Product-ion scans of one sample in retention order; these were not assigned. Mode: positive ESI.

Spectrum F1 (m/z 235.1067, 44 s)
#m/z Height
111.053 189
121.101 17
133.101 16
137.096 16
147.117 16
151.038 521
161.096 16
175.075 19
175.112 26
175.147 21
177.091 20
189.091 25
189.127 28
189.163 16
193.123 23
217.086 22
217.121 42
217.156 38
217.196 18
235.106 1000

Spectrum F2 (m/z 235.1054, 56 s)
#m/z Height
111.053 172
151.038 493
161.095 16
175.074 20
175.112 25
189.089 23
189.126 17
217.085 17
217.122 27
217.157 28
235.104 1000

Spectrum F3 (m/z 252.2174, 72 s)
#m/z Height
50.047 61
59.017 59
81.972 98
88.944 65
101.041 63
105.868 62
116.966 170
143.131 63
144.960 1000
156.822 56
184.059 61
187.008 310
223.033 63
228.912 64

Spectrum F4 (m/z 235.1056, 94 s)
#m/z Height
111.053 177
147.117 16
151.038 487
175.076 18
175.112 25
189.091 21
189.128 18
217.086 18
217.122 30
217.159 25
235.106 1000

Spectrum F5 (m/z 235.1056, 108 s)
#m/z Height
111.053 184
151.039 513
175.111 23
177.091 18
179.106 20
189.127 16
189.164 16
207.102 17
217.085 20
217.122 24
217.158 25
235.106 1000

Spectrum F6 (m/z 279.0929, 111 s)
#m/z Height
55.894 11
80.948 12
183.850 11
201.127 17
219.057 23
223.076 20
243.138 11
260.036 12
279.093 1000

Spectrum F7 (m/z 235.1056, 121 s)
#m/z Height
111.053 160
147.080 15
151.039 488
189.127 21
193.122 17
217.085 18
217.122 28
217.158 25
235.106 1000

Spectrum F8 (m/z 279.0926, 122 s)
#m/z Height
80.947 13
133.982 13
152.024 15
164.133 13
177.129 12
219.057 33
219.137 12
233.115 25
238.734 13
279.093 1000

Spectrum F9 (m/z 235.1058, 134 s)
#m/z Height
111.053 165
151.039 511
175.112 20
175.148 15
189.091 15
189.127 15
193.123 20
217.086 18
217.123 29
217.159 23
235.106 1000

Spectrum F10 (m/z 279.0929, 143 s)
#m/z Height
63.033 14
66.918 15
67.081 13
80.947 13
132.994 13
216.251 12
219.058 25
233.931 12
261.147 15
279.093 1000

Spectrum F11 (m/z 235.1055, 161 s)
#m/z Height
111.053 176
151.038 452
159.116 14
175.074 18
175.110 24
179.106 18
189.163 18
193.085 17
217.085 22
217.121 32
217.156 21
235.106 1000

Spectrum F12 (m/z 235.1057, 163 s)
#m/z Height
111.053 177
147.080 15
151.038 485
175.110 17
175.147 21
189.089 25
189.125 20
189.163 19
193.085 16
193.121 20
207.052 19
217.085 28
217.121 27
217.158 30
235.105 1000

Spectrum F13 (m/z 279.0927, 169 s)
#m/z Height
73.974 11
80.948 22
99.908 19
108.891 14
119.108 13
171.820 14
219.057 34
219.136 15
261.111 15
279.093 1000

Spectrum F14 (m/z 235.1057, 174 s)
#m/z Height
111.053 154
151.038 495
175.075 16
175.148 18
177.127 17
193.122 15
217.085 23
217.122 22
217.159 24
235.106 1000

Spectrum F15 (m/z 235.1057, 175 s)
#m/z Height
111.053 154
151.038 468
159.117 14
175.076 16
175.112 15
179.107 16
189.092 15
189.127 19
189.164 15
217.087 24
217.120 34
217.160 31
235.106 1000

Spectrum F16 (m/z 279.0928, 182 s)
#m/z Height
52.940 11
58.946 12
69.047 12
152.017 21
191.005 14
219.057 15
231.192 14
261.147 15
279.093 1000

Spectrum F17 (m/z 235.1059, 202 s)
#m/z Height
111.053 172
151.038 496
175.074 18
175.147 18
189.090 17
189.126 18
193.121 19
203.069 18
207.100 22
217.085 24
217.122 37
217.157 17
235.105 1000

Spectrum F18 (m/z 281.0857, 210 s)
#m/z Height
108.044 48
124.086 409
125.090 42
156.011 22
157.014 42
158.006 286
176.017 69
204.043 48
205.046 91
206.038 686
213.113 48
281.086 1000

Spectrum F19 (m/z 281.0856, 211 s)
#m/z Height
108.044 52
124.086 403
125.090 32
157.014 29
158.006 287
176.017 68
204.043 46
205.046 65
206.038 665
213.113 49
281.086 1000

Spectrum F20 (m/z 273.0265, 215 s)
#m/z Height
108.044 210
156.011 1000
157.014 71
158.006 916
273.026 153

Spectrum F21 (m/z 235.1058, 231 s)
#m/z Height
111.053 185
149.094 18
151.038 541
175.074 25
175.111 21
179.106 19
189.089 32
189.126 26
193.084 21
207.137 19
217.084 23
217.121 45
217.157 24
235.104 1000

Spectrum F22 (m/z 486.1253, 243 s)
#m/z Height
54.014 47
67.977 8
73.098 8
80.094 8
90.937 8
111.093 10
125.874 8
241.262 9
311.101 30
321.187 9
323.137 22
339.132 103
340.140 48
419.505 9
458.094 102
486.124 1000

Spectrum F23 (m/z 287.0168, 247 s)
#m/z Height
108.044 145
156.011 1000
157.014 48
158.006 122
287.017 99

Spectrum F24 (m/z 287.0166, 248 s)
#m/z Height
108.044 133
156.011 1000
158.006 135
287.017 102

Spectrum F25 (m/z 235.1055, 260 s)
#m/z Height
111.053 177
147.115 19
151.038 521
165.090 16
175.074 25
177.090 16
189.090 18
207.100 19
217.085 21
217.120 40
217.158 21
235.104 1000

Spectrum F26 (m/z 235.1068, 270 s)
#m/z Height
111.053 190
151.038 492
165.090 25
175.074 18
175.111 22
175.147 18
179.104 25
189.089 22
189.125 26
193.085 21
217.083 19
217.121 34
217.157 26
235.104 1000

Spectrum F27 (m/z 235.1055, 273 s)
#m/z Height
111.053 161
151.038 522
159.115 21
175.073 21
175.110 26
175.146 21
179.105 23
189.089 22
193.121 20
207.100 24
217.084 24
217.121 29
217.158 33
235.104 1000

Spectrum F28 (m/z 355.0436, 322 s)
#m/z Height
59.018 62
67.066 58
95.977 61
108.043 89
117.065 64
134.059 150
150.054 72
154.061 69
155.068 472
156.076 840
198.021 68
199.023 67
200.016 718
204.949 63
212.755 60
220.017 98
287.112 477
288.165 58
289.117 195
323.063 211
350.418 70
355.042 1000

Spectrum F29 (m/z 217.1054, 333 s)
#m/z Height
54.980 6
104.119 9
145.813 7
156.189 9
157.063 14
157.100 8
159.065 7
159.116 9
161.095 16
171.079 7
171.115 13
185.025 10
189.090 14
189.126 13
189.878 7
217.104 1000

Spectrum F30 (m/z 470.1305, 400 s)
#m/z Height
50.981 49
168.088 62
177.800 66
193.035 75
202.122 148
214.972 61
275.929 72
323.138 1000
470.130 959

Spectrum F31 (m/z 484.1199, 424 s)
#m/z Height
55.031 31
58.044 34
58.915 36
83.889 32
87.093 34
95.988 38
125.896 35
132.891 33
162.937 37
202.122 200
292.157 172
307.145 125
308.972 40
323.138 1000
324.144 41
372.825 37
387.693 36
397.401 36
408.264 39
484.118 726

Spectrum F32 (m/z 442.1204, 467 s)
#m/z Height
53.897 34
66.898 41
72.044 58
100.075 1000
129.961 39
155.920 37
156.076 340
187.945 40
218.021 43
239.083 114
243.086 58
244.093 73
245.101 95
246.110 313
255.078 93
287.049 68
310.070 64
342.043 241
360.213 40
417.684 47
421.841 40
442.119 647

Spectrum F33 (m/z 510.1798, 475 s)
#m/z Height
202.121 75
277.131 35
291.147 50
292.156 1000
293.165 91
307.143 51
323.137 470
324.144 63
510.178 928

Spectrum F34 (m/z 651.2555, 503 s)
#m/z Height
336.119 700
337.123 1000
338.125 672

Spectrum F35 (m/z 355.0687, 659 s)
#m/z Height
73.046 64
91.057 1000
114.073 150
268.977 345
285.008 700
286.987 210
303.019 452
304.997 51
339.038 43
355.068 770

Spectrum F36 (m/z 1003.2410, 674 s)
#m/z Height
136.001 56
172.020 73
196.999 104
224.977 59
364.187 65
470.295 63
630.742 67
834.941 58
948.442 73
1003.240 1000

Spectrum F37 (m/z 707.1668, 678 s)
#m/z Height
52.960 11
59.982 14
70.099 14
89.871 13
105.040 14
197.076 27
211.092 27
280.844 13
297.797 17
386.161 15
423.194 36
495.261 17
519.357 51
533.372 51
551.323 16
707.166 1000

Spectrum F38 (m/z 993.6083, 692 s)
#m/z Height
65.915 46
83.876 49
107.995 47
136.164 51
139.978 52
187.115 52
207.839 82
285.927 47
293.357 57
313.238 116
353.021 47
447.534 52
481.274 129
513.576 56
535.318 146
546.383 50
639.191 56
681.373 168
735.420 79
858.929 60
886.085 61
993.606 1000

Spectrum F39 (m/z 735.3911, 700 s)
#m/z Height
86.030 44
197.993 48
211.980 41
275.168 46
283.262 119
284.265 129
547.307 48
597.193 53
735.388 1000

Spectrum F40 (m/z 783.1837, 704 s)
#m/z Height
76.082 26
87.020 59
87.981 30
143.133 26
157.019 29
215.064 35
233.076 46
277.260 29
486.033 28
527.331 135
551.492 49
553.658 28
555.214 48
783.182 1000

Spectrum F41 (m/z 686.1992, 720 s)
#m/z Height
91.057 408
114.073 82
149.044 119
167.055 352
221.083 73
225.042 283
226.043 75
227.038 103
239.094 434
240.095 121
241.091 180
285.009 86
299.060 217
301.058 126
355.068 248
356.070 155
357.066 281
359.027 828
360.027 507
361.025 1000
420.991 89
431.085 123

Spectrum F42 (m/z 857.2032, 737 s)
#m/z Height
95.132 21
107.916 13
119.992 12
164.203 12
224.085 13
233.189 12
258.755 13
271.133 13
351.243 13
541.106 19
575.254 13
629.324 13
730.314 14
857.201 1000

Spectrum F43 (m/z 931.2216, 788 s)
#m/z Height
57.992 26
73.906 33
74.026 28
94.909 33
105.003 37
124.856 32
204.964 30
216.875 29
281.185 32
931.221 1000

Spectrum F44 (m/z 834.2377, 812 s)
#m/z Height
91.057 290
149.045 216
167.055 486
221.083 149
225.042 331
239.094 879
240.095 280
241.091 238
285.008 187
299.061 1000
300.062 330
301.058 492
303.019 123
344.975 182
355.069 824
356.070 369
357.068 607
359.026 461
360.028 265
361.024 265
373.079 122
415.034 145

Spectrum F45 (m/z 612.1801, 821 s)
#m/z Height
91.057 337
114.073 88
167.055 314
221.084 100
239.094 531
240.094 174
241.091 258
285.008 168
286.009 87
287.009 161
299.060 398
300.062 125
301.058 324
303.020 122
305.017 105
355.068 608
356.069 405
357.066 1000
373.079 106
375.077 164
417.031 84
420.991 222

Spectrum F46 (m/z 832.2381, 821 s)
#m/z Height
57.056 57
91.057 165
149.045 99
167.055 391
221.084 156
225.042 263
239.094 636
267.946 61
268.979 63
272.913 60
281.051 103
285.010 194
286.332 75
299.061 1000
303.020 152
344.976 212
355.069 970
359.027 475
373.081 156
415.035 137
521.240 62
721.913 57

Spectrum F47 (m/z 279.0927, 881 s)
#m/z Height
64.089 12
75.078 12
145.101 12
156.010 28
176.974 14
219.055 29
255.880 22
261.108 20
261.147 15
266.289 12
273.919 29
279.093 1000

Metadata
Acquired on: LTQ Orbitrap Elite
This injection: run type: pooled QC
Dataset: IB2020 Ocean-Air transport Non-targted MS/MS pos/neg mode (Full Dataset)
